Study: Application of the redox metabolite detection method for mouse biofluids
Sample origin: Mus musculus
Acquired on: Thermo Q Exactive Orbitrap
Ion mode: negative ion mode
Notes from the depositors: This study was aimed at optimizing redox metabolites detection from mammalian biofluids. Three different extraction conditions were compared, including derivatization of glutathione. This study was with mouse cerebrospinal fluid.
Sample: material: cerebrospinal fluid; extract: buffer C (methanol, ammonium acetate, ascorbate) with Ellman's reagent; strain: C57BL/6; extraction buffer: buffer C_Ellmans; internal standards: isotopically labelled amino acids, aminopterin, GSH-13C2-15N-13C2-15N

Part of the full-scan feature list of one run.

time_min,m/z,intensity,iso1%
11.90,174.937,8.7e4,-
11.90,321.985,8.4e4,-
11.90,276.987,8.3e4,-
11.90,260.873,8.1e4,-
11.90,123.009,8.1e4,-
11.90,229.986,8.0e4,-
11.90,350.976,7.1e4,-
11.90,646.961,6.7e4,24
11.90,192.910,6.2e4,-
11.90,252.915,6.2e4,-
11.90,393.049,6.0e4,-
11.90,410.960,5.8e4,30
11.93,129.019,7.6e5,-
11.93,135.971,7.0e5,-
11.93,111.009,4.1e5,-
11.93,124.017,2.4e5,-
11.93,197.979,1.2e5,-
11.93,238.892,9.9e4,-
11.93,372.971,9.1e4,-
11.93,294.994,6.1e4,-
11.93,254.856,5.5e4,-
11.95,224.907,8.2e4,-
11.97,89.024,3.4e5,-
11.97,197.976,2.2e5,-
11.97,503.982,2.2e5,24
12.01,548.992,9.6e4,-
12.01,258.921,5.7e4,-
12.04,306.986,1.2e6,12
12.04,257.982,4.7e5,12
12.04,570.999,1.4e5,27
12.04,177.029,1.4e5,-
12.04,351.058,1.3e5,-
12.04,260.993,8.9e4,-
12.04,197.970,7.4e4,-
12.04,416.947,6.1e4,-
12.04,321.985,5.6e4,-
12.08,121.030,2.8e5,-
12.08,283.264,1.3e5,-
12.08,198.061,5.4e4,-
12.15,152.989,7.8e5,-
12.15,115.076,3.4e5,-
12.15,107.991,1.3e5,-
12.15,124.994,7.6e4,-
12.19,106.996,9.5e5,-
12.19,123.999,8.0e5,7
12.19,129.019,5.3e5,-
12.19,151.994,4.3e5,-
12.19,122.991,3.4e5,-
12.19,198.986,2.7e5,-
12.19,259.961,1.5e5,-
12.19,325.933,7.1e4,-
12.19,169.014,6.3e4,-
12.19,253.944,6.1e4,-
12.22,108.004,4.5e5,-
12.22,219.969,3.4e5,-
12.22,197.996,3.0e5,-
12.26,458.903,4.0e5,15
12.26,382.966,1.6e5,-
12.26,135.986,6.7e4,-
12.26,135.045,5.7e4,-
12.26,198.019,5.7e4,-
12.26,198.062,5.4e4,-
12.28,383.986,3.1e5,15
12.30,89.024,3.7e5,-
12.30,121.030,2.7e5,-
12.30,128.035,2.6e5,-
12.30,96.977,8.6e4,-
12.30,108.000,6.8e4,-
12.37,129.019,8.3e5,5
12.37,173.009,5.1e5,8
12.41,396.971,1.1e5,-
12.41,127.004,1.0e5,-
12.41,570.998,9.9e4,-
12.41,166.054,8.7e4,-
12.41,96.977,8.2e4,-
12.41,259.985,8.2e4,-
12.41,307.989,8.1e4,-
12.41,128.997,5.8e4,-
12.44,91.022,7.1e5,-
12.44,135.971,6.3e5,-
12.44,177.029,1.6e5,-
12.48,351.057,2.0e5,-
12.48,154.947,1.3e5,-
12.48,570.998,9.4e4,-
12.48,307.989,6.7e4,-
12.48,308.981,5.5e4,-
12.59,172.025,1.7e5,-
12.61,257.981,1.0e6,14
12.61,570.998,4.0e5,-
12.61,426.937,3.8e5,13
12.61,259.984,3.3e5,-
12.61,260.993,2.2e5,-
12.61,359.043,1.9e5,-
12.61,364.991,1.5e5,33
12.61,321.985,1.4e5,-
12.61,276.987,1.3e5,-
12.61,362.993,8.6e4,-
12.61,350.975,8.3e4,-
12.61,416.947,8.3e4,-
12.61,332.063,8.1e4,-
12.61,275.013,6.8e4,-
12.61,229.987,6.3e4,-
12.61,373.039,5.4e4,-
12.63,216.015,5.4e5,9
12.63,125.024,1.0e5,-
12.63,392.048,5.9e4,-
12.70,129.019,4.7e5,-
12.73,176.028,9.7e5,-
12.73,169.992,8.0e5,-
12.73,152.989,6.0e5,-
12.73,426.938,4.5e5,14
12.73,260.993,4.1e5,-
12.73,276.987,3.5e5,-
12.73,570.998,3.1e5,-
12.73,364.991,2.6e5,-
12.73,110.991,2.3e5,-
12.73,116.983,2.2e5,-
12.73,350.976,2.0e5,-
12.73,275.013,1.3e5,-
12.73,175.033,1.2e5,-
12.73,416.948,1.1e5,-
12.73,362.994,1.1e5,-
12.73,175.017,8.6e4,-
12.73,112.988,7.2e4,-
12.73,365.976,6.8e4,-
12.73,410.960,6.2e4,-
12.73,278.999,5.9e4,-
12.73,185.969,5.9e4,-
12.73,275.980,5.4e4,-
12.77,91.022,7.4e5,-
12.81,115.076,3.0e5,-
12.84,426.938,2.8e5,-
12.84,570.998,2.2e5,-
12.84,260.993,2.1e5,-
12.84,229.959,2.1e5,-
12.84,364.991,1.5e5,-
12.84,276.987,1.3e5,-
12.84,416.947,1.2e5,-
12.84,96.978,8.9e4,-
12.84,350.976,8.5e4,-
12.84,74.994,7.6e4,-
12.84,593.978,7.2e4,-
12.84,362.993,5.9e4,-
12.88,91.022,7.9e5,-
12.88,140.978,9.5e4,-
12.92,189.004,6.4e5,6
12.92,187.966,2.7e5,-
12.94,347.026,1.4e5,-
12.99,143.976,1.3e5,-
13.01,306.985,1.1e6,11
13.01,257.982,3.4e5,14
13.01,570.998,1.5e5,-
13.01,259.984,1.3e5,-
13.01,260.993,1.0e5,10
13.05,364.991,6.6e5,15
13.10,222.915,1.8e5,-
13.14,91.022,8.4e5,-
13.14,169.992,7.4e5,-
13.14,135.971,6.5e5,-
13.14,135.030,5.9e5,8
13.14,152.989,4.6e5,-
13.14,570.998,4.6e5,28
13.14,138.986,3.5e5,-
13.14,426.938,3.5e5,-
13.14,260.993,3.2e5,-
13.14,359.043,3.1e5,-
13.14,121.030,3.1e5,-
13.14,128.035,2.9e5,-
13.14,276.987,2.7e5,-
13.14,145.014,1.9e5,-
13.14,80.965,1.8e5,-
13.14,110.991,1.8e5,-
13.14,350.975,1.7e5,-
13.14,351.058,1.5e5,-
13.14,416.947,1.4e5,-
13.14,275.013,1.3e5,-
13.14,332.063,1.1e5,-
13.14,88.988,9.5e4,-
13.14,362.993,8.4e4,-
13.14,365.994,8.4e4,-
13.14,367.052,7.9e4,-
13.14,278.999,7.3e4,-
13.14,249.150,7.0e4,-
13.14,398.957,6.8e4,-
13.14,373.039,6.2e4,-
13.14,144.030,5.8e4,-
13.14,123.902,5.7e4,-
13.25,351.057,2.0e5,11
13.25,332.063,1.1e5,-
13.27,359.043,1.6e5,16
13.28,152.989,8.6e5,-
13.28,260.993,6.0e5,10
13.28,229.987,5.8e5,-
13.28,115.004,5.6e5,-
13.28,570.998,5.1e5,21
13.28,321.985,4.8e5,-
13.28,426.937,4.3e5,13
13.28,364.991,4.2e5,28
13.28,276.987,4.2e5,-
13.28,138.020,3.3e5,-
13.28,350.976,2.9e5,-
13.28,277.996,2.4e5,-
13.28,416.947,2.3e5,17
13.28,177.029,1.7e5,-
13.28,275.013,1.5e5,-
13.28,362.994,1.3e5,7
13.28,278.998,1.3e5,-
13.28,261.980,1.2e5,-
13.28,106.996,1.2e5,-
13.28,127.004,1.2e5,-
13.28,275.979,1.2e5,-
13.28,365.975,1.1e5,-
13.28,123.999,1.1e5,-
13.28,398.956,8.9e4,-
13.28,96.977,8.9e4,-
13.28,381.970,6.2e4,-
13.28,343.967,5.4e4,-
13.35,154.948,1.7e5,-
13.39,246.930,8.1e4,-
13.46,169.992,1.1e6,-
13.46,259.984,1.0e6,-
13.46,135.971,6.9e5,-
13.46,152.989,6.0e5,-
13.46,115.004,5.8e5,-
13.46,260.993,4.8e5,-
13.46,364.991,4.1e5,32
13.46,426.937,3.9e5,-
13.46,229.987,3.5e5,-
13.46,276.987,3.5e5,-
13.46,259.977,3.2e5,-
13.46,155.993,2.4e5,-
13.46,100.986,2.0e5,-
13.46,416.948,2.0e5,-
13.46,350.976,1.9e5,-
13.46,362.994,1.5e5,-
13.46,275.013,1.3e5,-
13.46,332.063,1.2e5,-
13.46,278.999,1.2e5,-
13.46,351.058,1.1e5,-
13.46,410.960,1.0e5,-
13.46,503.982,1.0e5,32
13.46,123.999,7.4e4,-
13.46,173.958,7.1e4,-
13.46,229.959,5.9e4,-
13.50,156.943,2.3e5,-
13.50,258.921,5.7e4,-
13.54,180.958,1.0e5,-
13.54,94.993,9.5e4,-
13.54,204.913,5.8e4,-
13.61,306.986,9.3e5,10
13.61,257.982,4.1e5,-
13.61,259.985,1.1e5,-
13.61,426.938,1.0e5,-
13.61,562.972,8.6e4,25
13.61,260.993,8.3e4,-
13.61,138.986,6.4e4,-
13.61,276.987,5.6e4,-
13.65,351.058,1.0e5,-
13.74,321.985,9.9e4,-
13.76,257.982,9.5e5,15
13.76,91.022,7.9e5,-
13.76,570.998,2.9e5,-
13.76,426.937,2.6e5,15
13.76,152.989,2.4e5,-
13.76,260.993,1.7e5,-
13.76,105.019,1.6e5,-
13.76,364.991,1.5e5,25
13.76,351.058,1.3e5,-
13.76,276.987,1.2e5,-
13.76,416.947,1.2e5,-
13.76,155.000,1.1e5,-
13.76,332.063,8.6e4,-
13.76,350.976,8.1e4,-
13.76,362.993,7.9e4,-
13.76,278.999,7.7e4,-
13.76,275.013,5.5e4,-
13.79,121.030,2.8e5,9
13.79,442.932,1.1e5,-
13.83,172.958,5.2e5,-
13.87,135.971,5.9e5,-
13.87,89.024,3.4e5,-
13.87,110.025,2.6e5,-
13.87,232.925,1.0e5,-
13.87,347.026,8.9e4,-
13.90,257.981,9.5e5,14
13.90,259.984,2.8e5,-
13.90,426.938,2.7e5,-
13.90,260.993,1.9e5,16
13.90,229.987,1.1e5,-
13.90,275.013,8.8e4,-
13.90,362.993,8.8e4,-
13.97,96.977,7.0e4,-
14.01,91.022,7.6e5,4
14.01,115.004,3.7e5,-
14.01,351.057,1.7e5,12
14.01,155.993,1.0e5,-
14.04,90.971,2.6e5,-
14.06,790.942,9.9e5,-
14.06,570.998,3.7e5,25
14.06,152.989,3.5e5,-
14.06,260.993,2.8e5,-
14.06,426.938,2.7e5,14
14.06,364.991,2.7e5,19
14.06,138.986,2.5e5,-
14.06,276.987,1.5e5,-
14.06,332.063,1.4e5,-
14.06,229.987,1.4e5,-
14.06,321.985,1.3e5,-
14.06,350.976,1.3e5,-
14.06,110.991,1.3e5,-
14.06,362.993,1.2e5,-
14.06,416.948,1.2e5,18
14.06,275.013,1.1e5,15
14.06,277.996,1.1e5,-
14.06,278.999,6.2e4,-
14.06,365.975,5.8e4,-
14.11,145.098,2.7e5,-
14.14,90.971,2.3e5,-
14.14,339.200,1.2e5,-
14.14,153.113,1.0e5,-
14.21,306.986,9.6e5,13
14.21,257.982,3.0e5,14
14.21,570.998,1.4e5,-
14.21,426.937,1.3e5,-
14.21,260.993,1.1e5,15
14.21,259.984,1.1e5,-
14.21,100.986,2.0e5,-
14.21,155.000,5.4e4,-
14.24,135.030,4.1e5,-
14.26,89.024,3.8e5,-
14.26,115.076,3.0e5,-
14.31,325.185,1.8e5,-
14.34,135.030,3.5e5,-
14.34,229.977,1.3e5,-
14.41,91.022,8.1e5,-
14.41,121.030,2.8e5,-
14.44,143.108,5.3e5,-
14.44,135.030,3.9e5,-
14.46,129.019,3.3e5,-
14.54,115.076,2.9e5,-
14.54,96.977,6.8e4,-
14.58,381.970,4.3e5,14
14.59,135.971,6.3e5,3
14.59,213.999,6.1e5,7
14.59,170.010,1.2e5,-
14.64,115.076,2.7e5,-
14.64,128.035,2.5e5,-
14.69,121.030,3.0e5,-
14.71,426.955,7.0e4,-
14.72,173.104,2.5e5,6
14.72,117.019,2.0e5,-
14.72,96.977,7.3e4,-
14.74,135.030,3.6e5,-
14.77,91.022,7.8e5,-
14.77,378.988,4.0e5,-
14.77,183.113,2.3e5,-
14.77,432.942,6.7e4,-
14.82,444.948,8.2e4,-
14.87,379.992,6.7e4,-
14.92,135.971,4.5e5,-
14.92,121.030,2.9e5,-
14.99,389.476,1.1e5,-
15.04,779.963,7.2e4,36
15.09,115.076,3.1e5,-
15.17,135.971,5.2e5,-
15.17,94.993,1.5e5,-
15.19,396.971,1.5e5,-
15.19,364.991,1.2e5,-
15.19,260.993,8.7e4,-
15.19,570.998,6.0e4,21
15.19,258.985,5.7e4,-
15.24,91.022,8.7e5,-
15.24,89.024,3.5e5,-
15.24,115.076,2.9e5,-
15.24,88.004,1.3e5,-
15.27,80.965,1.8e5,-
15.32,257.982,5.3e5,14
15.32,364.991,1.4e5,-
15.32,260.993,1.1e5,-
15.32,276.987,8.1e4,-
15.32,141.002,6.6e4,-
15.32,570.999,5.4e4,-
15.37,90.971,2.5e5,-
15.39,257.981,1.2e6,13
15.39,169.992,4.3e5,-
15.39,426.937,3.8e5,18
15.39,152.989,2.9e5,-
15.39,364.991,2.7e5,16
15.39,260.993,2.3e5,10
15.39,138.986,1.6e5,-
15.39,276.987,1.2e5,-
15.39,321.985,1.1e5,-
15.39,229.986,1.1e5,-
15.39,350.976,9.3e4,21
15.39,110.991,8.6e4,-
15.39,570.998,8.6e4,-
15.39,275.013,6.8e4,-
15.47,89.024,3.3e5,-
15.47,115.076,3.2e5,-
15.47,147.030,2.5e5,9
